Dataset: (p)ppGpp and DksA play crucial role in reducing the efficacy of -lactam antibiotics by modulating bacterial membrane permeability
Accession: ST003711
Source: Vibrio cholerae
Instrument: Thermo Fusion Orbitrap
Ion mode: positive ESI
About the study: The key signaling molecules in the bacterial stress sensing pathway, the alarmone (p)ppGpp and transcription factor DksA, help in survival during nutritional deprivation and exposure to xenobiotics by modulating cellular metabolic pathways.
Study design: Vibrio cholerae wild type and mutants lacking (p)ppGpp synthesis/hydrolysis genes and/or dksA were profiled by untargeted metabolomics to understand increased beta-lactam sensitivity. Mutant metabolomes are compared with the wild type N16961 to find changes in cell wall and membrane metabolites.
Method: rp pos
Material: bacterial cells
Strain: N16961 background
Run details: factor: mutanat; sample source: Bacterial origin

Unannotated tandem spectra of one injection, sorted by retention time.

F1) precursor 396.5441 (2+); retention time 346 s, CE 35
72.0446 [4]
95.0496 [7]
102.0377 [3]
114.0375 [9]
124.0761 [7]
131.0640 [3]
132.0480 [4]
136.0623 [100]
137.0654 [4]
175.0538 [4]
184.0971 [3]
243.1170 [11]
284.4955 [4]
312.0508 [3]
316.9419 [5]
318.8972 [14]
336.9078 [3]
387.5405 [6]
451.9968 [5]
461.0752 [3]
531.9637 [9]
549.9744 [5]

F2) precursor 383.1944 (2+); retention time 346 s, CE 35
56.0498 [11]
59.6081 [8]
71.2303 [8]
74.0603 [21]
78.6579 [7]
84.0447 [13]
84.0811 [22]
86.0967 [28]
99.1739 [7]
101.0713 [19]
110.2002 [7]
114.5068 [7]
129.1030 [37]
143.1182 [9]
173.5472 [16]
187.1448 [100]
188.1488 [11]
204.5445 [8]
215.1408 [10]
301.1509 [8]
551.2523 [39]
552.2540 [11]

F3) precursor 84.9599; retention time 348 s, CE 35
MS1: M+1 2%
50.8351 [96]
57.6777 [100]
63.4974 [95]

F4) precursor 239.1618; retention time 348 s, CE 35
73.0471 [87]
111.1166 [57]
239.1628 [100]

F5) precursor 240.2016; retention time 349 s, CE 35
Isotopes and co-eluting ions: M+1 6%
58.9376 [73]
83.9308 [79]
135.8927 [100]
158.8365 [97]
187.9859 [82]
199.2387 [82]

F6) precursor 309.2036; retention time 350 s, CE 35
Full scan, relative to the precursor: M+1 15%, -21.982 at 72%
59.0494 [19]
80.9481 [19]
88.0946 [15]
105.8659 [13]
110.9026 [14]
153.0790 [17]
179.0684 [15]
219.0547 [15]
239.9278 [14]
283.7476 [19]
309.2048 [100]

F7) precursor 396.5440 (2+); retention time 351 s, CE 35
56.0099 [8]
62.0206 [8]
73.4819 [8]
78.5041 [7]
80.5614 [7]
86.0967 [13]
88.0765 [7]
95.0497 [12]
114.0376 [10]
114.1462 [8]
124.0764 [8]
136.0623 [100]
139.9240 [8]
152.3661 [8]
173.5357 [35]
186.7287 [8]
221.1331 [8]
226.7450 [8]
300.6718 [7]
531.9612 [14]
677.9257 [9]
781.6936 [11]

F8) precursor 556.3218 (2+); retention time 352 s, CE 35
70.0656 [14]
84.0812 [6]
86.0969 [30]
102.0554 [2]
116.0712 [24]
129.1028 [11]
142.1232 [4]
173.5312 [4]
187.1451 [5]
197.1293 [9]
203.1031 [4]
215.1398 [6]
226.1557 [10]
231.0981 [5]
326.1723 [7]
344.1826 [3]
498.7919 [2]
499.7805 [3]
540.3163 [8]
547.3173 [2]
556.3239 [100]
655.3798 [5]

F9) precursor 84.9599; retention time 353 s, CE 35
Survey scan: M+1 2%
53.4145 [72]
62.7047 [65]
63.4082 [74]
71.7570 [85]
76.7554 [68]
81.1165 [100]

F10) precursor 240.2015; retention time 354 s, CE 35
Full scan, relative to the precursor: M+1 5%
77.9315 [87]
81.0457 [100]
107.9418 [89]
110.0881 [89]

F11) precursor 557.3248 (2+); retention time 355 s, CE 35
54.7458 [9]
69.0701 [9]
70.0655 [40]
84.0812 [17]
86.0969 [76]
87.1002 [9]
116.0710 [64]
129.1025 [16]
142.1231 [12]
187.1448 [11]
197.1290 [26]
203.1033 [11]
215.1401 [14]
226.1559 [21]
231.0976 [12]
326.1720 [12]
540.3170 [10]
541.3231 [9]
557.3281 [100]
656.3822 [10]
699.0966 [8]
767.8008 [10]

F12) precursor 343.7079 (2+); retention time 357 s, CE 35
69.0702 [7]
70.0656 [24]
84.0812 [12]
86.0969 [100]
87.1001 [4]
129.1028 [9]
130.0870 [9]
147.1133 [7]
171.1135 [9]
185.0925 [4]
199.1083 [5]
199.1813 [16]
202.1079 [2]
227.1762 [6]
243.1478 [3]
248.1612 [9]
327.2029 [3]
345.2148 [27]
346.2172 [4]
460.2419 [12]
461.2468 [5]
573.3273 [11]

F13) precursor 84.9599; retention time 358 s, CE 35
50.0890 [86]
51.4978 [84]
58.6958 [83]
60.9413 [100]
61.2375 [74]
62.4088 [79]
62.6544 [85]
64.2466 [91]

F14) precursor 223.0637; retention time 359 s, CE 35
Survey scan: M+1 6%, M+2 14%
53.0527 [19]
73.0471 [25]
81.0703 [21]
149.0240 [24]
185.9864 [21]
209.0124 [100]
223.0646 [36]

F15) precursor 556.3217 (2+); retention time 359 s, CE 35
70.0654 [13]
72.0486 [4]
84.0811 [9]
86.0969 [29]
92.8978 [4]
116.0709 [17]
116.9240 [4]
129.1027 [8]
142.1230 [7]
197.1289 [9]
215.1389 [5]
215.4374 [5]
226.1555 [8]
231.0981 [8]
255.1179 [4]
365.9385 [4]
429.1128 [4]
540.3152 [8]
556.3237 [100]
678.7587 [5]
700.5096 [6]
768.8036 [4]

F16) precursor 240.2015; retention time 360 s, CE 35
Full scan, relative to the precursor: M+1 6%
69.9759 [86]
101.9896 [85]
135.9170 [89]
176.0272 [100]

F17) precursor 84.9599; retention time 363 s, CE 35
58.5897 [98]
66.7807 [100]
68.7177 [97]
69.3409 [82]
69.9247 [91]
74.7749 [99]
75.6590 [92]

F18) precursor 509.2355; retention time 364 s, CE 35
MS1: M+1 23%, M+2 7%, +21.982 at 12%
50.8962 [31]
52.0434 [34]
70.0656 [34]
88.9636 [35]
130.0409 [40]
166.0869 [46]
170.9195 [38]
183.8486 [36]
291.7666 [39]
326.1465 [67]
344.1580 [61]
358.2977 [34]
409.3866 [34]
468.1161 [35]
509.2382 [100]

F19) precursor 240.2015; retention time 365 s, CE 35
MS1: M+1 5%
51.3351 [21]
52.2706 [22]
70.8649 [26]
76.4768 [21]
92.3916 [24]
109.0942 [25]
136.9209 [22]
144.7635 [27]
148.2741 [23]
158.8324 [24]
173.5340 [100]

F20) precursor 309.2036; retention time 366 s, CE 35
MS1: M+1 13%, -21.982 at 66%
66.9049 [14]
86.0967 [25]
88.0396 [24]
88.9609 [16]
103.0709 [15]
112.9993 [13]
160.0890 [14]
201.1239 [32]
265.0689 [13]
280.7150 [13]
309.2053 [100]

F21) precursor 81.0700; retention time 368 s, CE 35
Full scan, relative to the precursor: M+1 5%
79.0547 [78]
81.0704 [100]

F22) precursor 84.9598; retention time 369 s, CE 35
51.9408 [100]
61.9449 [80]
64.0043 [81]
69.0271 [76]

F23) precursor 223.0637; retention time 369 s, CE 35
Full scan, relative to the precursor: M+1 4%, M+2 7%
57.0701 [31]
73.0471 [37]
91.0578 [28]
149.0234 [53]
209.0121 [100]
223.0635 [45]

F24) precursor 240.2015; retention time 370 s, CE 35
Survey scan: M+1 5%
57.1215 [87]
61.2802 [82]
66.8061 [100]
72.6552 [88]
134.8821 [78]
140.3435 [89]
148.7044 [90]
152.4001 [82]
161.7023 [88]
219.4160 [79]
220.3862 [96]
227.0581 [79]
240.2032 [81]

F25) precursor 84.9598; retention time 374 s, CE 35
63.6536 [88]
66.7733 [93]
70.3773 [96]
75.3047 [100]

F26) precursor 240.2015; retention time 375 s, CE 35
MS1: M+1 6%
99.9131 [71]
115.1260 [68]
190.1665 [72]
218.1320 [77]
240.2028 [100]

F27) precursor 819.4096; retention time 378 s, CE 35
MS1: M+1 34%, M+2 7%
80.9482 [54]
86.0969 [94]
101.0713 [62]
106.9065 [55]
112.9329 [51]
130.1292 [50]
158.8548 [52]
221.1193 [59]
230.9987 [59]
238.1864 [56]
299.9090 [63]
472.2427 [100]
510.7690 [56]
580.7114 [54]
585.3243 [66]
603.1264 [72]
693.5522 [61]

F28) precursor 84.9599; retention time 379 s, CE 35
57.3908 [82]
61.0825 [99]
67.1951 [100]
72.4321 [92]

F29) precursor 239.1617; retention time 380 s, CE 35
54.0125 [19]
54.0705 [19]
57.0700 [23]
63.9452 [21]
78.9038 [19]
83.1175 [22]
201.1642 [22]
239.1628 [100]

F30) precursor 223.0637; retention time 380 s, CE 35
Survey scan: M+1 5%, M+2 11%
53.9799 [25]
73.0471 [30]
84.8707 [29]
108.1384 [24]
149.0239 [50]
149.9718 [33]
149.9803 [31]
149.9966 [48]
150.0045 [29]
150.0137 [25]
165.8768 [30]
209.0123 [100]
223.0650 [62]

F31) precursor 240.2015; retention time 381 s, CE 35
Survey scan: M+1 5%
71.9459 [52]
119.0621 [51]
130.0244 [56]
140.0007 [52]
240.2018 [100]

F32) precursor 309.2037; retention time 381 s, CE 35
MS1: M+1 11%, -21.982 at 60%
56.9779 [13]
80.9479 [18]
86.0969 [18]
309.2045 [100]

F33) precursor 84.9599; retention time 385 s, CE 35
55.6339 [94]
56.3157 [92]
65.1330 [100]
71.3670 [88]
77.5175 [91]
79.6156 [85]

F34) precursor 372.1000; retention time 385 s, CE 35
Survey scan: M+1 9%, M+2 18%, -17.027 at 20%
54.9384 [4]
59.0298 [5]
73.0472 [100]
74.0466 [17]
74.0505 [8]
91.0578 [80]
92.0573 [14]
92.0607 [10]
107.0197 [6]
113.0263 [5]
154.1559 [5]
167.0558 [6]
208.1737 [6]
268.9796 [15]
269.9795 [19]
285.0109 [51]
286.0110 [64]
329.9493 [5]
355.0713 [11]
356.0716 [69]

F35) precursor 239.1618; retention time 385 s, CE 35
64.0232 [24]
73.0472 [31]
81.0702 [29]
97.0650 [30]
116.8523 [25]
174.1061 [30]
239.1624 [100]

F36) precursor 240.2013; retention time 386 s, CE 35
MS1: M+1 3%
51.5874 [56]
52.2029 [54]
70.9039 [54]
104.6511 [54]
107.6632 [65]
131.8554 [70]
173.5358 [100]
195.6346 [53]

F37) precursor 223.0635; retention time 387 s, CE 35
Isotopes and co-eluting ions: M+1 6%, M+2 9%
73.0472 [30]
74.8971 [23]
84.0342 [24]
86.9145 [29]
88.9150 [23]
109.1014 [29]
149.0237 [52]
209.0121 [100]
223.0642 [42]

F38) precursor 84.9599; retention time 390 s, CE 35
52.5262 [90]
54.7552 [77]
58.7049 [100]
60.1646 [88]
64.8314 [80]
65.3817 [80]
66.5719 [93]
67.1948 [80]
70.0171 [87]
78.0961 [94]

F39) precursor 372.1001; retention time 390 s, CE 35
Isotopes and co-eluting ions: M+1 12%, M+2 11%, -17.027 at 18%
73.0472 [100]
74.0466 [15]
74.0503 [8]
86.0966 [7]
91.0579 [88]
92.0571 [14]
92.0610 [8]
111.0443 [5]
173.1293 [4]
212.2422 [4]
225.0429 [5]
268.9795 [16]
269.9792 [23]
273.9655 [5]
285.0112 [43]
286.0104 [59]
300.0463 [5]
300.0634 [6]
355.0720 [8]
356.0715 [65]

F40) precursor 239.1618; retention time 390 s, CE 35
66.9240 [26]
73.0469 [34]
84.9443 [32]
88.8842 [35]
91.0578 [34]
172.2188 [32]
176.7951 [34]
239.1629 [100]

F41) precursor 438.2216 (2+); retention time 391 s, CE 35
60.7563 [28]
69.7752 [28]
84.0447 [49]
84.0811 [39]
86.0968 [80]
93.7432 [28]
102.0553 [55]
122.7574 [28]
129.0665 [30]
129.1028 [38]
147.1136 [33]
197.1289 [100]
215.1400 [55]
225.1245 [29]
262.1409 [55]
373.1736 [53]
391.1823 [29]
432.8046 [26]
504.2679 [47]
537.6773 [29]
633.3120 [39]
678.6602 [26]

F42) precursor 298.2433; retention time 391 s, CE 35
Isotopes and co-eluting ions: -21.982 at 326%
128.0031 [10]
131.1299 [10]
149.9705 [13]
149.9785 [14]
150.0042 [11]
150.0120 [12]
182.8970 [14]
235.9761 [10]
298.2449 [100]

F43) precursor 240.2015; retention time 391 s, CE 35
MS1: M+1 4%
121.0958 [80]
201.7927 [80]
205.8453 [88]
218.1014 [76]
240.2025 [100]

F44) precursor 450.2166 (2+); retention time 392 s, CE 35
60.0271 [11]
61.5129 [11]
61.9358 [12]
80.9481 [11]
81.7592 [11]
120.0814 [100]
120.2637 [12]
120.8551 [12]
129.1028 [24]
136.0624 [14]
149.9909 [12]
150.0075 [12]
150.0154 [11]
173.5460 [27]
217.0981 [14]
298.0787 [13]
339.3084 [11]
459.1960 [11]
513.4755 [14]
537.0352 [12]
585.8510 [11]
817.0839 [12]

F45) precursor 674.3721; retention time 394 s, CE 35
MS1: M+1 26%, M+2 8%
70.0654 [62]
72.0811 [54]
130.0737 [21]
171.1134 [24]
185.0096 [21]
197.1291 [20]
199.1086 [39]
423.3350 [25]
557.8321 [23]
613.1562 [18]
674.3744 [100]

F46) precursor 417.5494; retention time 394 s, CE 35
53.9594 [43]
67.9392 [44]
72.0811 [85]
74.0606 [50]
86.0967 [86]
125.9693 [47]
136.0623 [100]
172.0345 [49]
219.7894 [48]
265.7167 [51]

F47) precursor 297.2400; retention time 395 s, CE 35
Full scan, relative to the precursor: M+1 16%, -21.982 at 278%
57.9124 [2]
73.0471 [4]
86.0970 [2]
129.1031 [2]
199.0553 [2]
225.0441 [2]
267.0003 [6]
281.0520 [4]
283.0318 [5]
297.2411 [100]

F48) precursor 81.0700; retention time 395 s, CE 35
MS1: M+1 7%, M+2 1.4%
79.0547 [73]
81.0704 [100]

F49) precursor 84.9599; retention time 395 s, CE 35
52.7225 [88]
60.2134 [87]
67.8392 [81]
73.0524 [100]
73.5651 [88]

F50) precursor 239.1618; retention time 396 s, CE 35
80.8891 [30]
131.8552 [27]
173.1073 [32]
225.9316 [29]
239.1625 [100]

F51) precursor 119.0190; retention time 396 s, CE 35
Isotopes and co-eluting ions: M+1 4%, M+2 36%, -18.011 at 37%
50.5846 [85]
51.9905 [100]
54.0460 [81]
55.2099 [81]
66.3277 [78]
88.1557 [91]
103.1615 [92]
117.4902 [84]

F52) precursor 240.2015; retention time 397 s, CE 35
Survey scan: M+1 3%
61.1866 [87]
65.3380 [73]
68.3719 [71]
76.5182 [85]
105.2765 [85]
110.5879 [80]
122.7030 [83]
140.4790 [90]
153.2541 [72]
203.5991 [74]
240.2020 [100]

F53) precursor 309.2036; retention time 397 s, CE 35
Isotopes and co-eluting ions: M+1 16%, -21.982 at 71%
71.9813 [13]
80.9482 [16]
107.9673 [12]
162.0690 [18]
164.1898 [14]
309.2044 [100]

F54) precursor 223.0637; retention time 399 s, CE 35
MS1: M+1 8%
60.0074 [36]
149.0239 [33]
191.0015 [33]
209.0120 [100]
223.0648 [30]

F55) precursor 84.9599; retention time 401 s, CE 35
56.9714 [100]
58.7289 [86]
67.5093 [80]

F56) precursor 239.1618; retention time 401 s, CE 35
73.0469 [64]
199.2091 [44]
239.1631 [100]

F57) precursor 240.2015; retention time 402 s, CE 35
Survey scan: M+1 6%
59.0888 [40]
61.0376 [43]
196.9721 [48]
240.2025 [100]

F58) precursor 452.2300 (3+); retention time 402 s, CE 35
70.0655 [77]
72.0810 [23]
84.0812 [42]
86.0969 [81]
110.0719 [55]
120.0811 [22]
127.0870 [9]
129.1026 [41]
156.0775 [100]
209.1042 [11]
213.0876 [17]
227.1143 [19]
343.1700 [16]
374.1834 [17]
446.2265 [11]
446.5609 [38]
473.2533 [13]
548.2495 [12]
588.2800 [23]
617.1973 [10]
621.3032 [13]
1208.4329 [10]

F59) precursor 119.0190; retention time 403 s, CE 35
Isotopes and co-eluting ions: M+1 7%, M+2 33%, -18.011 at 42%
72.0814 [96]
81.9900 [66]
105.0036 [100]
108.9505 [66]

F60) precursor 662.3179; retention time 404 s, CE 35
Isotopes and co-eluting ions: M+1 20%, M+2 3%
72.0811 [86]
72.9442 [26]
87.0554 [30]
104.0533 [53]
133.0612 [97]
172.1158 [32]
217.1375 [95]
245.1327 [35]
321.8395 [30]
374.0293 [32]
406.4874 [30]
418.1937 [34]
431.1984 [50]
502.2694 [39]
530.2663 [100]
556.6960 [28]
587.5376 [27]
637.5159 [27]
662.3180 [56]
